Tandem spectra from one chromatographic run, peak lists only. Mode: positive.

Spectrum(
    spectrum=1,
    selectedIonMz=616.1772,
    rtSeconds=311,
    peaks=[(246.918, 2), (351.965, 2), (498.159, 3), (499.166, 6), (500.153, 3), (540.008, 3), (543.146, 3), (555.174, 7), (557.164, 94), (558.168, 37), (559.169, 5), (590.184, 2), (614.182, 7), (616.175, 100)]
)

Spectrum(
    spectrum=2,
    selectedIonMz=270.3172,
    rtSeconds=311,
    peaks=[(85.105, 11), (114.130, 8), (128.955, 13), (153.025, 11), (169.082, 9), (172.109, 10), (186.226, 57), (187.226, 15), (212.147, 11), (224.944, 10), (230.052, 10), (253.081, 9), (255.112, 11), (270.320, 100)]
)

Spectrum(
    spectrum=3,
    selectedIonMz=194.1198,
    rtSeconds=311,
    peaks=[(107.050, 70), (123.970, 10), (132.002, 6), (135.044, 100), (136.047, 4), (137.008, 4), (149.022, 9), (178.989, 6)]
)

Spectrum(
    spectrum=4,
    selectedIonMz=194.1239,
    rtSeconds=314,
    peaks=[(79.054, 7), (95.045, 3), (105.072, 12), (107.049, 100), (108.052, 5), (113.938, 8), (120.929, 6), (134.066, 7), (135.046, 67), (150.057, 7), (156.036, 6), (179.031, 5), (179.100, 5), (194.126, 5)]
)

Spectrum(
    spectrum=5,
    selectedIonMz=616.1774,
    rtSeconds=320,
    peaks=[(210.908, 2), (393.975, 2), (498.147, 2), (499.155, 2), (540.017, 1), (555.175, 3), (557.163, 62), (558.165, 23), (559.168, 6), (560.146, 1), (572.148, 2), (573.142, 2), (614.178, 9), (616.176, 100)]
)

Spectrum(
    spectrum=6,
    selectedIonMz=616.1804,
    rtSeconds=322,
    peaks=[(158.967, 2), (209.122, 2), (498.150, 3), (555.175, 2), (556.164, 1), (556.741, 1), (557.165, 40), (557.231, 2), (558.173, 21), (559.168, 2), (572.146, 3), (573.157, 3), (614.182, 8), (616.176, 100)]
)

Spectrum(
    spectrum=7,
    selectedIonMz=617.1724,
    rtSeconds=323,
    peaks=[(393.975, 3), (395.969, 5), (475.999, 5), (477.989, 9), (496.163, 4), (498.152, 6), (540.008, 17), (557.164, 100), (558.020, 8), (558.167, 39), (572.147, 4), (614.181, 12), (615.177, 6), (617.179, 68)]
)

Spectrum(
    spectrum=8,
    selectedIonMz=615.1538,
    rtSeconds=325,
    peaks=[(86.098, 2), (158.966, 2), (230.895, 2), (438.851, 2), (498.145, 7), (499.158, 6), (543.142, 4), (544.159, 2), (555.167, 8), (556.171, 3), (557.164, 100), (558.167, 23), (559.168, 12), (572.159, 6)]
)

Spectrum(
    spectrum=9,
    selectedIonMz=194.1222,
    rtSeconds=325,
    peaks=[(107.050, 41), (111.081, 6), (116.002, 5), (116.933, 5), (133.065, 5), (135.044, 100), (137.101, 11), (139.086, 5), (150.064, 6), (151.126, 5), (187.048, 7)]
)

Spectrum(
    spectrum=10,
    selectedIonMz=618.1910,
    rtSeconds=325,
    peaks=[(289.942, 3), (393.966, 4), (413.979, 2), (455.992, 3), (475.999, 7), (477.990, 8), (498.148, 4), (540.006, 15), (557.164, 36), (558.014, 5), (558.167, 12), (559.167, 5), (616.177, 100), (618.182, 11)]
)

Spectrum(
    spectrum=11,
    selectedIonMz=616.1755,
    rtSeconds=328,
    peaks=[(437.199, 4), (477.985, 2), (498.160, 3), (501.161, 2), (539.998, 2), (555.165, 4), (556.164, 2), (557.163, 54), (558.166, 13), (559.167, 3), (572.154, 4), (573.151, 2), (614.171, 8), (616.176, 100)]
)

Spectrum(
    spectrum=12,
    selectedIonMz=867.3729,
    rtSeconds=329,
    peaks=[(86.061, 2), (230.109, 3), (241.143, 2), (437.195, 12), (438.212, 2), (453.168, 100), (454.171, 18), (455.166, 11), (494.273, 3), (528.859, 2), (530.897, 3), (598.783, 3), (725.947, 3), (767.901, 3)]
)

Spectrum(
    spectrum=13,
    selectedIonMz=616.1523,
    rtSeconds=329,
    peaks=[(437.194, 6), (438.197, 4), (527.157, 5), (540.003, 5), (543.162, 3), (554.119, 4), (555.152, 5), (557.166, 100), (557.220, 4), (558.169, 34), (559.165, 6), (572.154, 12), (573.158, 5), (614.178, 18)]
)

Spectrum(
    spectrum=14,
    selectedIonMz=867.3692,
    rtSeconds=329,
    peaks=[(86.097, 6), (90.978, 8), (226.954, 5), (235.122, 7), (346.840, 5), (413.241, 5), (436.220, 5), (437.202, 6), (453.118, 6), (453.166, 100), (454.174, 38), (455.177, 15), (456.176, 6), (675.306, 4)]
)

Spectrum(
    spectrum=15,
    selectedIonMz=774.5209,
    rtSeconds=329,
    peaks=[(127.084, 6), (157.085, 15), (173.082, 7), (216.100, 9), (226.952, 25), (246.904, 6), (368.891, 9), (380.770, 6), (437.194, 100), (438.203, 13), (439.199, 10), (522.106, 9), (526.818, 6), (555.996, 6)]
)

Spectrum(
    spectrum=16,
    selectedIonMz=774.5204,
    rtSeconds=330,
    peaks=[(90.977, 9), (127.090, 8), (304.906, 11), (309.847, 8), (342.144, 8), (350.903, 8), (414.882, 13), (433.870, 8), (436.837, 11), (437.193, 100), (438.200, 38), (440.209, 8), (557.830, 8), (634.157, 8)]
)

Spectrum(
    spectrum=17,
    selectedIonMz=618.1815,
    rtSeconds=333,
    peaks=[(393.970, 6), (413.976, 3), (415.984, 4), (455.990, 5), (477.987, 7), (498.148, 4), (540.003, 19), (556.173, 3), (557.162, 43), (558.017, 8), (558.164, 26), (559.175, 4), (616.177, 100), (618.176, 14)]
)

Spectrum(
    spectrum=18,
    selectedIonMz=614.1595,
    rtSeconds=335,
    peaks=[(172.994, 3), (335.949, 3), (437.194, 4), (528.146, 4), (555.171, 5), (556.182, 5), (557.163, 100), (558.102, 4), (558.166, 29), (559.162, 7), (570.139, 4), (572.146, 11), (573.159, 8), (574.154, 5)]
)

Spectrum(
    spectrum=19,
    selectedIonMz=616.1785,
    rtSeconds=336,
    peaks=[(90.979, 3), (211.110, 2), (355.835, 1), (498.149, 5), (528.150, 2), (555.169, 2), (557.166, 45), (558.169, 21), (559.170, 6), (560.168, 2), (572.153, 8), (573.152, 2), (614.179, 11), (616.176, 100)]
)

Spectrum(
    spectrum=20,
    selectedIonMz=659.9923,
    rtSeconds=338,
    peaks=[(135.081, 10), (209.118, 21), (262.920, 11), (454.851, 8), (537.685, 8), (543.163, 8), (557.172, 8), (558.164, 19), (573.150, 15), (590.159, 8), (601.175, 12), (616.177, 100), (617.180, 44), (618.174, 8)]
)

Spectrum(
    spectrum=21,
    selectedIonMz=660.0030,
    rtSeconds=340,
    peaks=[(320.038, 6), (557.169, 23), (557.447, 6), (558.166, 18), (559.164, 9), (571.909, 6), (587.292, 6), (615.171, 8), (616.172, 100), (617.184, 63), (618.185, 18), (619.183, 8), (619.278, 5), (632.176, 6)]
)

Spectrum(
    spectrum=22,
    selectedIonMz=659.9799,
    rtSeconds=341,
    peaks=[(135.080, 11), (164.923, 7), (342.888, 7), (420.865, 12), (435.248, 9), (437.193, 10), (470.845, 8), (524.800, 8), (557.165, 47), (558.170, 29), (574.160, 9), (616.179, 100), (617.176, 55), (618.191, 16)]
)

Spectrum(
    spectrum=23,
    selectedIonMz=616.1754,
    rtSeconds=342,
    peaks=[(498.153, 6), (499.149, 3), (526.156, 2), (528.166, 2), (555.173, 4), (556.180, 2), (557.164, 75), (558.013, 2), (558.168, 27), (559.170, 4), (572.148, 12), (573.152, 3), (614.178, 9), (616.176, 100)]
)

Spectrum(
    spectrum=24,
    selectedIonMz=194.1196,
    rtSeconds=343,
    peaks=[(77.037, 7), (107.049, 54), (111.092, 5), (116.935, 6), (122.098, 7), (135.045, 100), (135.100, 5), (149.045, 8)]
)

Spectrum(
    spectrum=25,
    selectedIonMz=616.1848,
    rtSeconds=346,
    peaks=[(128.955, 3), (308.053, 2), (498.150, 6), (528.165, 1), (544.156, 2), (555.168, 5), (557.162, 64), (558.174, 28), (559.167, 3), (572.150, 9), (573.148, 2), (586.176, 2), (614.176, 11), (616.177, 100)]
)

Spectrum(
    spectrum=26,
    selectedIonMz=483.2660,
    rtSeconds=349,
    peaks=[(232.909, 6), (260.992, 6), (268.894, 5), (292.158, 5), (376.839, 9), (394.291, 6), (410.247, 6), (419.262, 6), (420.255, 6), (431.240, 6), (437.264, 100), (438.268, 29), (455.276, 5), (456.270, 7)]
)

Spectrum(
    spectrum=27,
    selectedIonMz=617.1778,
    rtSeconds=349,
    peaks=[(351.964, 4), (437.267, 3), (455.983, 4), (477.985, 3), (540.004, 11), (555.164, 5), (557.163, 100), (558.023, 6), (558.164, 35), (559.168, 9), (572.147, 6), (614.174, 7), (615.188, 5), (617.182, 67)]
)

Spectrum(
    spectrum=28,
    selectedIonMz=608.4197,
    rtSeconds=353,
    peaks=[(163.152, 3), (215.186, 4), (247.170, 3), (321.256, 3), (339.264, 5), (357.280, 100), (358.282, 27), (359.285, 3), (403.263, 4), (412.273, 5), (431.246, 14), (449.258, 29), (450.260, 8), (467.269, 14)]
)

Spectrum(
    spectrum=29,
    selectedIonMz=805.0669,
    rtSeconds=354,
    peaks=[(357.279, 3), (415.282, 100), (416.286, 22), (417.290, 3), (433.292, 16), (434.297, 3), (608.419, 2), (608.923, 2)]
)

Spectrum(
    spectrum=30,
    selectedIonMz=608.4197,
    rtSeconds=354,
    peaks=[(161.135, 3), (221.156, 6), (275.203, 4), (321.256, 4), (339.273, 5), (357.279, 100), (358.283, 26), (359.288, 5), (412.275, 3), (431.246, 15), (432.252, 5), (449.259, 17), (450.261, 5), (467.269, 7)]
)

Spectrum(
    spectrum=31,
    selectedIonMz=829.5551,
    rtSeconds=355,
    peaks=[(261.110, 1), (357.284, 2), (358.284, 1), (415.280, 8), (416.293, 2), (435.246, 1), (437.193, 13), (437.264, 100), (438.201, 5), (438.270, 20), (439.270, 2), (455.278, 7), (757.503, 2), (829.562, 3)]
)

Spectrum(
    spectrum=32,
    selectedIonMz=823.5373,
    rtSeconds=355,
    peaks=[(358.280, 10), (415.283, 23), (416.286, 12), (431.248, 47), (432.251, 10), (437.196, 15), (437.264, 90), (449.262, 40), (450.258, 9), (467.270, 22), (468.271, 12), (627.404, 11), (628.399, 11), (823.542, 100)]
)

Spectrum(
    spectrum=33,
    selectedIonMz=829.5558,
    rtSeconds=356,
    peaks=[(357.282, 2), (415.279, 12), (416.287, 4), (433.293, 3), (437.194, 32), (437.263, 100), (438.202, 5), (438.267, 21), (439.268, 5), (757.498, 2), (775.528, 2), (825.582, 2), (826.531, 2), (829.545, 6)]
)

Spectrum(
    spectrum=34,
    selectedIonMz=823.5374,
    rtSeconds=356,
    peaks=[(357.283, 9), (415.286, 20), (416.284, 9), (431.243, 34), (431.280, 16), (437.189, 32), (437.267, 64), (449.258, 49), (467.267, 23), (591.399, 6), (627.391, 16), (627.903, 12), (729.923, 6), (823.537, 100)]
)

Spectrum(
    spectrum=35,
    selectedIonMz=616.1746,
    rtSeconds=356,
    peaks=[(357.280, 6), (358.284, 3), (411.195, 4), (429.204, 4), (498.150, 5), (499.146, 3), (540.008, 3), (555.167, 7), (557.163, 55), (558.171, 26), (572.144, 6), (573.158, 3), (614.179, 8), (616.176, 100)]
)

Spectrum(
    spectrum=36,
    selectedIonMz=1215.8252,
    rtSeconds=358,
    peaks=[(431.267, 2), (437.264, 29), (438.269, 6), (449.252, 2), (455.276, 1), (627.391, 1), (823.538, 100), (824.047, 1), (824.541, 44), (825.543, 14), (826.548, 5), (827.556, 1), (829.556, 43), (830.562, 9)]
)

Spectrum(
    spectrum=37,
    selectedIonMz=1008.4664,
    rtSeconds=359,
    peaks=[(357.277, 5), (415.290, 1), (614.182, 10), (615.195, 2), (616.097, 1), (616.177, 100), (617.177, 39), (617.260, 1), (618.182, 11), (619.191, 1), (633.192, 1), (823.544, 1), (839.517, 1), (841.522, 1)]
)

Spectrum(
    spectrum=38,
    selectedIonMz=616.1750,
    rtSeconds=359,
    peaks=[(357.284, 3), (449.255, 2), (498.150, 5), (499.154, 3), (543.148, 3), (555.170, 4), (556.173, 3), (557.165, 73), (558.169, 27), (559.179, 4), (572.149, 7), (573.145, 3), (614.175, 10), (616.176, 100)]
)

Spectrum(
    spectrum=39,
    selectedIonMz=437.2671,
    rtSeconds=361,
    peaks=[(79.055, 43), (95.090, 38), (128.956, 32), (143.084, 36), (158.978, 46), (193.008, 41), (197.135, 36), (215.177, 44), (247.170, 32), (264.924, 31), (357.275, 100), (395.217, 38), (432.678, 38), (435.240, 32)]
)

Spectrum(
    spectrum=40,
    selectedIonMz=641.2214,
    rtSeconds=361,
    peaks=[(90.979, 7), (128.957, 12), (167.068, 6), (174.081, 6), (217.997, 6), (239.164, 9), (437.264, 100), (438.261, 10), (445.338, 6), (453.121, 6), (505.255, 12), (509.655, 7), (527.181, 6), (573.241, 21)]
)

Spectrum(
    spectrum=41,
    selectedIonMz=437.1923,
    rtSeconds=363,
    peaks=[(109.103, 11), (121.103, 14), (129.104, 16), (140.971, 10), (161.094, 13), (199.080, 12), (201.162, 10), (241.983, 11), (256.125, 13), (260.892, 10), (336.978, 10), (417.168, 10), (424.192, 12), (437.195, 100)]
)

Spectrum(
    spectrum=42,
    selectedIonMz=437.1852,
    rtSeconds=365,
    peaks=[(115.010, 100), (140.969, 71), (175.152, 82), (224.097, 73), (252.150, 100), (263.078, 91), (265.220, 58), (301.099, 58), (377.269, 84), (389.234, 60), (408.189, 80), (412.301, 82), (416.299, 58), (419.266, 91)]
)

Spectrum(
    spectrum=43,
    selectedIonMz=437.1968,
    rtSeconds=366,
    peaks=[(109.100, 9), (119.060, 9), (149.131, 7), (180.919, 9), (244.882, 10), (254.914, 10), (259.133, 7), (275.202, 9), (281.159, 8), (321.204, 7), (376.292, 8), (395.143, 8), (435.277, 16), (437.191, 100)]
)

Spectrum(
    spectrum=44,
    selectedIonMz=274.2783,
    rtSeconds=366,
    peaks=[(85.101, 5), (90.058, 5), (106.088, 7), (188.229, 7), (205.025, 12), (214.894, 5), (215.132, 8), (230.246, 7), (274.276, 100)]
)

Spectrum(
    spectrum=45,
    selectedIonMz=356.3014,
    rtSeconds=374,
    peaks=[(88.075, 72), (90.979, 76), (107.086, 60), (117.069, 75), (147.088, 67), (149.134, 76), (153.110, 73), (167.104, 84), (175.149, 77), (187.148, 100), (215.179, 73), (238.196, 63), (279.249, 87), (325.247, 69)]
)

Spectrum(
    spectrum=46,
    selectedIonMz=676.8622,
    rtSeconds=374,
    peaks=[(136.074, 18), (158.966, 13), (200.952, 100), (322.317, 11), (333.911, 11), (338.349, 29), (544.264, 11), (556.200, 12), (558.164, 12), (573.012, 13), (616.175, 44), (617.180, 16), (621.320, 12), (656.169, 30)]
)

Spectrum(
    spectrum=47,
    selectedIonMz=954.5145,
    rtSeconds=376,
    peaks=[(90.979, 7), (158.969, 7), (216.919, 6), (226.952, 7), (253.996, 7), (386.859, 7), (526.828, 11), (557.033, 6), (573.261, 7), (586.596, 6), (614.167, 6), (616.175, 100), (617.181, 54), (618.193, 14)]
)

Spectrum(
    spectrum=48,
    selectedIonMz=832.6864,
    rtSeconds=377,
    peaks=[(158.964, 10), (184.073, 100), (185.081, 17), (216.920, 8), (217.999, 7), (226.959, 21), (251.070, 6), (336.929, 7), (352.918, 5), (422.880, 5), (458.883, 5), (472.895, 5), (573.238, 6), (680.160, 7)]
)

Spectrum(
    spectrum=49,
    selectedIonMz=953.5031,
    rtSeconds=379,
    peaks=[(128.954, 11), (132.991, 11), (158.966, 8), (200.073, 10), (200.954, 12), (336.925, 13), (442.911, 12), (615.973, 9), (616.175, 100), (617.176, 29), (618.189, 14), (619.172, 10), (793.232, 9), (936.630, 9)]
)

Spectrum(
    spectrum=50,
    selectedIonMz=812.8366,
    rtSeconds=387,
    peaks=[(128.954, 9), (146.983, 6), (184.076, 100), (200.952, 35), (226.950, 14), (243.030, 6), (336.935, 13), (350.128, 7), (374.909, 6), (378.254, 6), (404.912, 7), (424.851, 7), (586.794, 6), (647.214, 7)]
)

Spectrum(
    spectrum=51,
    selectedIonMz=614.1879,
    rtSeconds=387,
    peaks=[(200.943, 1), (497.156, 1), (498.150, 4), (499.154, 2), (529.134, 1), (543.155, 2), (555.179, 5), (556.176, 5), (557.166, 100), (558.168, 32), (559.172, 5), (575.174, 1), (598.162, 2), (614.184, 12)]
)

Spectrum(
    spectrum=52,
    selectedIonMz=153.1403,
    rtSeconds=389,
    peaks=[(96.083, 12), (111.097, 10), (128.092, 7), (137.035, 11), (139.120, 7), (153.138, 100)]
)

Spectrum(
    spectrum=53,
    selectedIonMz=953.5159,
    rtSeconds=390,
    peaks=[(158.965, 6), (200.950, 8), (226.958, 7), (305.982, 6), (472.825, 5), (472.902, 5), (558.153, 5), (610.914, 5), (614.172, 11), (616.104, 7), (616.176, 100), (617.180, 14), (618.194, 10), (845.343, 5)]
)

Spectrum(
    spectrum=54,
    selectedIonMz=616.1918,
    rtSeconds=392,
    peaks=[(393.981, 1), (498.152, 8), (499.156, 2), (540.016, 2), (541.825, 1), (543.150, 1), (555.169, 6), (555.888, 1), (556.173, 2), (557.162, 100), (558.168, 38), (559.170, 9), (598.160, 1), (614.182, 16)]
)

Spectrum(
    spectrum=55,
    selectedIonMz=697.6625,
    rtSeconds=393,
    peaks=[(90.978, 9), (109.104, 4), (158.966, 7), (161.131, 4), (200.950, 4), (226.952, 16), (360.324, 100), (361.328, 27), (362.317, 5), (369.153, 3), (374.160, 4), (458.793, 5), (557.130, 3), (632.161, 4)]
)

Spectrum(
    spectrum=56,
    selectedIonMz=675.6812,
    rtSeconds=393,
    peaks=[(111.116, 9), (125.024, 13), (128.954, 28), (196.216, 9), (200.953, 100), (303.308, 22), (336.929, 19), (338.336, 15), (540.796, 12), (550.164, 10), (568.855, 9), (594.157, 18), (616.176, 55), (617.175, 21)]
)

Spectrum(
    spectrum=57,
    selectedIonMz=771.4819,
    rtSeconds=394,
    peaks=[(158.967, 21), (174.953, 8), (226.953, 79), (285.820, 10), (295.863, 8), (320.860, 14), (362.927, 11), (395.051, 11), (427.207, 9), (437.194, 100), (702.150, 9), (750.816, 10), (769.492, 11), (771.488, 42)]
)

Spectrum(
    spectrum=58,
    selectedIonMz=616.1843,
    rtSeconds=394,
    peaks=[(498.146, 4), (499.157, 2), (542.489, 1), (543.147, 1), (555.168, 2), (556.171, 1), (557.164, 54), (558.167, 25), (559.167, 4), (571.003, 1), (572.150, 1), (601.155, 1), (614.181, 9), (616.176, 100)]
)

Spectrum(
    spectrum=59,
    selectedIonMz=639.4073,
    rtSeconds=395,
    peaks=[(200.952, 13), (226.946, 6), (226.966, 6), (227.884, 5), (242.951, 5), (244.839, 6), (252.881, 5), (301.139, 12), (387.759, 6), (392.185, 8), (438.254, 7), (546.159, 6), (637.390, 5), (639.404, 100)]
)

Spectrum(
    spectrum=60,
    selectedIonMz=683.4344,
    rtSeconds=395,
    peaks=[(378.917, 18), (499.155, 14), (500.153, 18), (521.140, 77), (522.145, 37), (539.150, 24), (579.146, 30), (594.167, 36), (595.178, 30), (612.189, 13), (613.193, 20), (656.164, 43), (657.169, 35), (683.436, 100)]
)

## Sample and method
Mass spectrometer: maXis
Method: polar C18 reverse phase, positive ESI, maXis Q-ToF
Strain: Parabacteroides merdae CL09T00C40
Medium: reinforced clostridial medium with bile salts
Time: 72 h anaerobic incubation
Extract: methanol
Run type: medium control
Dataset: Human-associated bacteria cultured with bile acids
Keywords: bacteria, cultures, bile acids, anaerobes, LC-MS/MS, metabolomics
